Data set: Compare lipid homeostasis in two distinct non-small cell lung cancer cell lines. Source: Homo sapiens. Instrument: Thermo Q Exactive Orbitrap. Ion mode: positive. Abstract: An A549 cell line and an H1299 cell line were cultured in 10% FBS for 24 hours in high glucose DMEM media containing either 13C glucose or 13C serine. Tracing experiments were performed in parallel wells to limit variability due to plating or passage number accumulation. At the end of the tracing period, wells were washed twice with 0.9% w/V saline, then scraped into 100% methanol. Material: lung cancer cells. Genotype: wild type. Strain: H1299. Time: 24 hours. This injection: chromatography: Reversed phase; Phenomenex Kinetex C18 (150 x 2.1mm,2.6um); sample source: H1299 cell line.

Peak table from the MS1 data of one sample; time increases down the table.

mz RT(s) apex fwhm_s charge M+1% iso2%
809.6469 811 1.5e6 4 - - -
801.6214 811 1.4e6 4 - - -
583.5087 811 8.0e5 4 - - -
1468.1293 811 3.6e5 4 1 98 94
1476.1543 811 3.3e5 3 - - -
716.6003 811 3.3e5 5 - - -
803.6272 812 2.7e6 4 1 72 -
825.6107 812 1.7e6 12 - - -
802.6242 812 1.2e6 4 - - -
846.6014 812 9.2e5 5 1 71 45
849.6111 812 8.4e5 5 1 37 46
1448.0494 812 8.2e5 4 1 91 49
584.5121 812 4.9e5 4 - - -
1461.0995 812 4.4e5 3 - - -
1094.8904 812 4.0e5 25 - - -
1459.0913 812 3.1e5 4 - - -
1630.9802 812 3.1e5 5 - - -
731.5532 812 2.5e6 4 - - -
842.5696 812 2.4e6 4 1 51 40
732.5556 812 2.4e6 5 - - -
818.6284 812 2.1e6 4 - - -
794.5976 812 1.2e6 6 - - -
861.6200 812 1.2e6 5 - - -
868.6071 812 1.0e6 6 1 70 45
1478.1637 812 3.8e5 4 - - -
829.6252 812 3.4e5 4 - - -
827.6580 813 2.4e6 5 1 46 32
863.6267 813 2.1e6 5 1 58 81
700.5278 813 1.8e6 5 1 60 -
862.6227 813 1.3e6 5 - - -
1092.8884 813 8.2e5 27 - - -
570.5725 813 8.1e5 4 - - -
669.3341 813 6.2e5 4 - - -
1517.2234 813 6.0e5 2 - - -
726.4632 813 5.8e5 5 - - -
550.2174 813 5.4e5 8 - - -
593.5612 813 4.6e5 3 - - -
831.6711 813 3.8e5 3 - - -
1559.2122 813 3.6e5 4 - - -
771.5656 813 1.7e6 2 - - -
830.6681 813 4.5e5 4 - - -
703.5380 813 4.4e5 7 - - -
734.9659 814 2.2e6 4 2 65 -
785.6474 814 2.1e6 5 - - -
706.5741 814 1.5e6 4 - - -
552.5619 814 1.2e6 4 - - -
1503.1719 814 7.7e5 3 1 46 -
1487.1171 814 7.3e5 3 1 91 -
709.5837 814 7.3e5 5 1 57 -
1498.1543 814 6.7e5 3 1 100 85
1507.1870 814 6.3e5 5 1 89 82
1513.2084 814 4.0e5 3 - - -
1490.1214 814 3.6e5 6 - - -
1515.2165 814 3.3e5 3 - - -
769.5584 814 2.6e6 4 - - -
822.6012 814 2.4e6 12 1 50 -
827.6171 814 9.2e5 11 1 55 -
1468.9247 814 7.7e5 6 1 85 -
1485.1097 814 6.9e5 4 - - -
1516.2200 814 6.7e5 7 - - -
1493.1344 814 5.7e5 3 1 92 -
1518.2282 814 5.7e5 4 1 94 88
747.5994 815 2.1e6 8 - - -
1564.3113 815 1.0e6 6 - - -
1575.1961 815 4.7e5 3 1 85 -
1548.1774 815 3.9e5 7 1 110 -
1497.1521 815 1.0e6 4 - - -
707.5779 815 7.5e5 4 - - -
1514.2103 815 5.4e5 5 - - -
1555.1881 815 5.1e5 5 - - -
1522.2411 815 3.6e5 6 - - -
1558.2042 815 3.2e5 8 - - -
826.6149 816 1.0e6 8 - - -
1553.1820 816 7.0e5 6 - - -
1581.2176 816 5.1e5 4 1 112 -
824.6079 816 8.1e5 11 - - -
757.6343 816 5.6e5 8 - - -
791.5967 817 1.8e6 7 - - -
1492.1643 817 1.3e6 3 1 57 -
1481.1266 817 1.1e6 4 - - -
748.6039 817 9.8e5 6 - - -
740.6118 817 5.2e5 7 - - -
1546.1645 817 4.1e5 4 - - -
795.7017 817 1.3e6 7 - - -
803.6162 817 7.7e5 5 - - -
1565.3150 817 7.3e5 5 1 94 -
1265.8474 817 6.6e5 7 - - -
1146.3268 817 6.4e5 8 - - -
725.5609 818 2.5e6 5 - - -
1478.1190 818 1.5e6 4 1 97 -
743.6237 818 7.8e5 9 - - -
789.5899 818 7.6e5 6 - - -
742.6183 818 7.2e5 5 - - -
754.6230 818 4.2e5 7 - - -
821.6166 818 2.0e6 5 1 59 24
735.5976 818 1.9e6 10 1 57 68
798.5406 818 1.0e6 8 - - -
1510.1220 818 8.8e5 3 1 64 -
1482.1306 818 7.9e5 6 - - -
1513.1337 818 7.8e5 5 - - -
1148.3270 818 7.2e5 8 1 68 -
755.6266 818 6.1e5 8 - - -
802.6327 818 4.8e5 4 - - -
798.6009 819 2.9e6 14 1 51 -
691.5983 819 2.2e6 7 1 41 -
577.5193 819 1.8e6 6 1 41 -
790.5942 819 1.5e6 7 - - -
780.5535 819 1.1e6 7 - - -
741.6150 819 8.2e5 5 - - -
1488.1519 819 7.8e5 4 1 144 -
744.6279 819 7.4e5 6 - - -
818.6063 819 3.0e6 6 1 58 18
848.6188 819 1.3e6 15 - - -
788.5860 819 9.3e5 6 - - -
1480.1242 819 6.2e5 4 - - -
577.4953 819 3.9e5 4 - - -
736.5787 819 3.5e5 5 - - -
801.6110 820 2.4e6 8 1 64 -
851.6277 820 1.0e6 5 1 66 -
824.6487 821 2.5e6 5 - - -
821.6379 821 2.5e6 6 - - -
759.5746 821 1.7e6 6 - - -
844.6068 821 1.5e6 7 - - -
740.5208 821 1.0e6 6 1 73 -
757.5685 821 9.2e5 4 - - -
757.6170 821 8.7e5 5 - - -
772.5262 821 8.3e5 4 - - -
739.6085 821 7.5e5 7 - - -
738.6054 821 7.4e5 10 - - -
688.5272 821 7.4e5 6 - - -
866.6364 821 5.8e5 5 - - -
818.5696 821 5.3e5 4 - - -
733.6226 821 4.9e5 4 - - -
751.5952 821 1.7e6 5 1 58 37
758.6198 821 1.1e6 4 - - -
759.6228 821 1.0e6 6 - - -
755.6090 821 4.8e5 3 - - -
1546.1789 822 2.0e6 6 1 105 91
1555.2094 822 1.5e6 6 1 119 -
811.6630 822 1.1e6 6 - - -
765.5552 822 7.9e5 4 - - -
756.6129 822 5.8e5 4 - - -
1509.1501 822 4.0e5 5 - - -
1550.1917 822 2.5e6 6 1 85 95
807.6496 822 1.7e6 5 1 76 100
846.6136 822 1.5e6 5 1 50 -
754.6055 822 6.1e5 4 - - -
849.6226 823 1.0e6 9 1 70 -
1581.2930 823 4.1e5 5 - - -
818.7070 823 1.8e6 6 - - -
806.6447 823 1.5e6 7 - - -
821.7184 823 6.9e5 4 - - -
1506.1403 823 4.1e5 3 1 142 -
742.5565 823 4.1e5 3 - - -
1518.1812 823 3.5e5 4 1 140 -
1549.1882 824 3.0e6 6 - - -
819.7112 824 1.6e6 7 - - -
755.5687 824 9.5e5 3 - - -
828.5685 824 4.5e5 4 - - -
1606.3099 824 4.5e5 4 - - -
603.5349 825 2.0e6 8 - - -
1541.1846 825 8.7e5 3 1 80 83
817.6125 825 6.7e5 4 - - -
809.6112 825 5.0e5 5 - - -
1533.1577 825 2.0e6 5 1 82 55
848.6482 825 1.4e6 3 - - -
797.5715 825 1.2e6 3 - - -
1623.2072 825 8.1e5 3 - - -
767.6305 825 5.9e5 5 - - -
606.5447 825 5.8e5 6 - - -
1505.1364 825 5.6e5 6 - - -
1628.2280 825 4.8e5 7 - - -
766.5372 826 2.6e6 7 1 39 -
779.5698 826 1.7e6 4 1 43 36
1530.1490 826 1.6e6 4 1 89 68
823.6304 826 9.7e5 5 - - -
1620.1950 826 7.6e5 3 1 78 -
603.5213 826 7.3e5 4 - - -
845.6093 826 6.7e5 12 - - -
820.7151 826 6.5e5 7 - - -
856.5820 826 5.7e5 6 - - -
603.5083 826 5.2e5 5 - - -
1582.1621 826 4.7e5 8 1 68 -
827.5659 826 4.2e5 4 - - -
804.5939 826 1.3e6 4 1 81 73
807.6029 826 9.3e5 5 - - -
814.5351 826 7.5e5 7 1 56 -
729.5540 826 6.6e5 15 - - -
824.5563 826 6.5e5 9 - - -
1488.1019 826 6.1e5 3 - - -
514.2859 826 5.7e5 9 - - -
714.5429 826 4.5e5 8 - - -
620.5659 826 3.1e5 4 - - -
762.5442 827 1.8e6 6 1 47 -
604.5382 827 1.2e6 6 - - -
802.5867 827 9.9e5 4 - - -
1626.2207 827 6.2e5 8 1 78 -
1635.2512 827 4.4e5 7 - - -
757.5591 827 3.6e5 7 - - -
1629.2312 827 3.7e5 6 - - -
